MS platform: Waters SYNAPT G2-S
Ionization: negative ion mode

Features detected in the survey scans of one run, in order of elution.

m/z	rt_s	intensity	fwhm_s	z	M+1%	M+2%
838.557	508	7.4e2	9	-	-	-
445.220	508	6.2e2	8	-	-	-
540.273	508	5.5e2	9	-	-	-
593.361	508	5.1e2	5	-	-	-
316.947	508	4.8e2	20	-	-	-
377.233	509	3.8e3	4	1	32	-
567.293	509	3.1e3	5	-	-	-
248.960	509	8.3e2	21	-	-	-
597.244	509	8.1e2	5	1	33	-
699.333	510	2.2e3	5	-	-	-
925.495	510	1.1e3	11	-	-	-
384.221	511	3.0e3	4	1	23	-
333.207	511	1.3e3	9	-	-	-
317.640	511	6.6e2	20	-	-	-
776.555	511	4.9e2	14	-	-	-
656.316	511	4.9e2	26	-	-	-
552.309	511	4.6e2	30	-	-	-
389.270	512	4.1e3	4	-	-	-
663.278	512	2.4e3	8	1	22	-
293.178	512	2.0e3	6	-	-	-
349.059	512	1.8e3	6	-	-	-
305.124	512	1.1e3	14	-	-	-
612.329	512	6.7e2	22	-	-	-
433.215	512	6.4e2	4	-	-	-
647.298	512	5.0e2	13	-	-	-
355.249	512	4.8e2	13	-	-	-
755.263	513	1.7e3	3	-	-	-
499.266	513	1.0e3	8	-	-	-
711.275	513	9.7e2	7	-	-	-
759.207	513	9.3e2	7	-	-	-
719.211	513	9.2e2	7	-	-	-
335.222	513	6.4e2	4	-	-	-
358.144	513	4.8e2	30	-	-	-
339.184	514	2.4e3	6	-	-	-
823.248	514	1.3e3	4	-	-	-
786.533	514	8.5e2	5	-	-	-
539.298	515	1.8e3	5	-	-	-
339.074	515	1.2e3	6	-	-	-
379.248	515	1.1e3	5	-	-	-
725.351	515	1.1e3	12	1	67	-
827.559	515	6.3e2	16	-	-	-
876.495	515	5.0e2	14	-	-	-
724.517	515	5.0e2	31	-	-	-
566.289	515	4.6e2	11	-	-	-
542.251	516	1.6e3	10	-	-	-
149.061	516	1.4e3	12	-	-	-
537.246	516	1.3e3	12	-	-	-
800.538	516	1.1e3	10	-	-	-
393.138	516	7.3e2	51	-	-	-
774.546	516	7.0e2	10	-	-	-
657.324	516	6.8e2	8	-	-	-
365.140	516	6.0e2	7	-	-	-
517.258	516	5.2e2	21	-	-	-
631.309	518	3.7e3	6	1	32	-
311.222	518	2.1e3	7	-	-	-
832.503	518	9.6e2	7	-	-	-
518.250	518	9.3e2	8	-	-	-
818.586	518	5.8e2	11	-	-	-
241.217	518	5.2e2	9	-	-	-
511.271	518	5.0e2	8	-	-	-
589.334	518	4.9e2	15	-	-	-
463.304	519	4.3e3	5	1	38	-
360.221	519	3.1e3	5	-	-	-
391.285	519	2.4e3	8	-	-	-
333.207	519	2.4e3	5	-	-	-
863.564	519	8.8e2	13	-	-	-
581.240	519	7.9e2	6	-	-	-
810.551	519	7.6e2	29	-	-	-
594.280	519	7.2e2	20	-	-	-
697.319	520	4.1e3	3	1	41	-
277.145	520	2.5e3	5	-	-	-
357.141	520	2.4e3	50	-	-	-
383.210	520	1.7e3	4	-	-	-
205.160	520	1.0e3	4	-	-	-
233.155	520	9.9e2	5	-	-	-
564.330	520	8.5e2	25	-	-	-
522.283	520	7.3e2	8	-	-	-
816.512	520	6.3e2	12	-	-	-
818.525	520	5.6e2	25	-	-	-
528.273	520	5.3e2	6	-	-	-
669.325	521	3.0e3	7	1	34	-
359.222	521	9.1e2	13	-	-	-
775.594	521	8.7e2	26	-	-	-
741.523	521	8.5e2	14	-	-	-
494.252	521	5.7e2	10	-	-	-
647.320	521	5.6e2	7	-	-	-
816.558	521	5.5e2	17	-	-	-
323.642	521	5.0e2	20	-	-	-
463.289	522	1.1e3	27	-	-	-
542.288	522	8.7e2	9	-	-	-
870.537	522	4.9e2	10	-	-	-
745.554	522	4.9e2	28	-	-	-
251.129	523	4.6e3	4	-	-	-
351.218	523	1.2e3	4	-	-	-
808.514	523	8.2e2	11	-	-	-
889.567	523	8.1e2	28	-	-	-
427.236	523	6.4e2	5	-	-	-
899.576	523	5.4e2	29	-	-	-
715.575	523	4.7e2	28	-	-	-
818.566	523	4.6e2	14	-	-	-
417.102	524	1.4e3	12	-	-	-
1062.775	524	7.1e2	12	1	93	-
362.162	524	6.2e2	20	-	-	-
547.284	524	4.7e2	27	-	-	-
335.142	524	4.6e2	8	-	-	-
279.191	525	2.8e3	23	-	-	-
577.357	525	2.7e3	10	1	44	-
335.223	525	2.1e3	4	-	-	-
280.184	525	1.4e3	9	-	-	-
439.246	525	1.1e3	7	-	-	-
377.109	525	8.7e2	25	-	-	-
389.197	525	8.1e2	19	-	-	-
875.491	525	6.7e2	18	-	-	-
379.218	525	6.2e2	11	-	-	-
565.330	525	4.7e2	6	-	-	-
947.494	525	4.4e2	8	-	-	-
691.247	526	3.8e3	5	1	32	-
695.188	526	2.9e3	5	1	45	-
452.278	526	1.7e3	30	-	-	-
759.233	526	1.7e3	5	-	-	-
613.233	526	1.3e3	4	-	-	-
407.154	526	9.6e2	44	-	-	-
923.431	526	8.0e2	6	-	-	-
498.195	526	6.5e2	9	-	-	-
900.502	526	6.0e2	21	-	-	-
192.584	526	5.4e2	49	-	-	-
752.370	526	4.7e2	11	-	-	-
279.233	527	4.7e3	5	-	-	-
283.243	527	1.6e3	5	-	-	-
807.443	527	1.1e3	5	-	-	-
631.348	529	4.3e3	4	1	35	-
749.530	529	2.0e3	27	-	-	-
333.207	529	1.2e3	7	-	-	-
857.611	529	1.1e3	11	-	-	-
607.194	529	8.9e2	9	-	-	-
749.574	529	7.2e2	13	-	-	-
951.531	529	5.7e2	9	-	-	-
579.357	529	5.1e2	9	-	-	-
793.377	529	5.0e2	15	-	-	-
556.338	529	4.6e2	9	-	-	-
475.262	530	1.6e3	7	-	-	-
593.268	530	8.2e2	15	-	-	-
699.332	530	7.0e2	9	-	-	-
289.183	530	6.3e2	21	-	-	-
723.335	530	6.0e2	31	-	-	-
1034.743	530	5.4e2	25	1	77	-
454.223	531	2.5e3	4	-	-	-
647.379	531	2.0e3	4	-	-	-
832.507	531	9.0e2	25	-	-	-
552.268	531	5.7e2	5	-	-	-
716.368	531	4.5e2	7	-	-	-
588.330	532	1.3e3	45	1	33	-
695.340	532	1.2e3	16	1	41	-
673.355	532	5.7e2	9	-	-	-
570.281	532	5.3e2	19	-	-	-
660.255	532	5.1e2	12	-	-	-
666.312	532	4.5e2	13	-	-	-
495.272	533	1.4e3	14	1	32	-
208.073	533	1.1e3	8	-	-	-
399.187	533	9.0e2	38	-	-	-
434.293	533	6.0e2	5	-	-	-
506.325	533	5.8e2	20	-	-	-
304.236	533	4.8e2	26	-	-	-
671.212	534	2.2e3	4	-	-	-
711.204	534	1.7e3	4	-	-	-
810.547	534	1.2e3	23	-	-	-
279.071	534	1.1e3	9	-	-	-
707.262	534	1.0e3	5	-	-	-
403.209	534	4.9e2	8	-	-	-
431.184	535	4.5e3	4	-	-	-
335.223	535	2.1e3	6	1	20	-
315.196	535	1.5e3	7	-	-	-
793.403	535	1.5e3	8	-	-	-
199.090	535	1.3e3	51	2	34	-
459.230	535	1.2e3	4	-	-	-
271.207	535	1.1e3	6	-	-	-
385.172	535	1.0e3	77	-	-	-
363.074	535	7.0e2	5	-	-	-
914.581	535	5.4e2	30	-	-	-
684.346	535	4.9e2	10	-	-	-
379.214	535	4.7e2	7	-	-	-
343.157	535	4.6e2	13	-	-	-
713.314	536	2.4e3	4	-	-	-
379.156	536	1.6e3	9	-	-	-
566.346	536	9.6e2	16	-	-	-
79.957	536	8.3e2	57	-	-	-
194.906	536	5.5e2	34	-	-	-
872.463	536	5.3e2	7	-	-	-
421.167	536	5.0e2	8	-	-	-
625.206	536	4.8e2	8	-	-	-
841.501	536	4.6e2	15	-	-	-
433.234	537	4.0e3	5	-	-	-
590.249	537	4.0e3	5	-	-	-
475.197	537	3.5e3	4	-	-	-
765.525	537	3.4e3	8	-	-	-
178.067	537	3.1e3	48	2	24	-
739.509	537	2.4e3	8	-	-	-
192.083	537	2.2e3	65	-	-	-
792.551	537	2.1e3	17	1	57	-
714.505	537	2.1e3	28	1	56	-
